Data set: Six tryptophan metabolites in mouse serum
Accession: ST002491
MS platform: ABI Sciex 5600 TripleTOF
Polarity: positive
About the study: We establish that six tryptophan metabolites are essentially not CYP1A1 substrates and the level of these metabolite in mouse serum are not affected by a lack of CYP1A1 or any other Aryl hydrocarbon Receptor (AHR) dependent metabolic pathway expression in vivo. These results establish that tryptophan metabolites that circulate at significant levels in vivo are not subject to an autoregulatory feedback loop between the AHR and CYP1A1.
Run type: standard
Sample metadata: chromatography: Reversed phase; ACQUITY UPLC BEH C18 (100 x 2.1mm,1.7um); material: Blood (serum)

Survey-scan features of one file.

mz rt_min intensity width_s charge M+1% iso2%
182.9609 17.70 7.8e2 76 - - -
443.3377 17.74 9.0e2 29 - - -
913.5281 17.74 4.3e2 19 - - -
810.0422 17.78 1.2e3 29 - - -
419.7558 17.78 1.2e3 57 - - -
759.1476 17.78 1.0e3 21 - - -
650.4369 17.78 9.2e2 38 - - -
625.5121 17.78 9.0e2 33 - - -
429.2935 17.78 6.7e2 12 - - -
321.2046 17.78 5.6e2 19 - - -
99.9686 17.78 4.6e2 21 - - -
843.5537 17.82 1.2e3 33 - - -
445.7593 17.82 1.1e3 31 - - -
340.1859 17.82 1.0e3 26 - - -
415.7734 17.82 9.9e2 17 - - -
436.2522 17.82 9.9e2 24 - - -
431.2561 17.82 8.9e2 45 - - -
842.5142 17.82 8.8e2 24 - - -
446.7638 17.82 7.9e2 19 - - -
847.6101 17.82 6.7e2 12 - - -
781.5596 17.86 1.1e3 19 - - -
846.5938 17.86 9.9e2 19 - - -
808.0712 17.86 9.7e2 29 - - -
730.5680 17.90 1.2e3 19 - - -
877.5224 17.90 1.2e3 17 - - -
883.5025 17.90 9.4e2 36 - - -
386.7612 17.90 7.1e2 21 - - -
437.2678 17.90 6.6e2 17 - - -
387.1634 17.90 6.2e2 29 - - -
821.6290 17.94 1.1e3 26 - - -
184.0731 17.94 9.7e2 24 - - -
423.2626 17.94 9.5e2 10 - - -
397.3804 17.94 9.3e2 17 - - -
846.6183 17.94 9.2e2 14 - - -
338.3419 17.94 7.4e2 33 - - -
365.1785 17.94 6.8e2 31 - - -
867.5381 17.98 1.1e3 19 - - -
777.5804 17.98 8.6e2 26 - - -
122.9662 17.98 7.0e2 14 - - -
100.9555 17.98 6.9e2 26 - - -
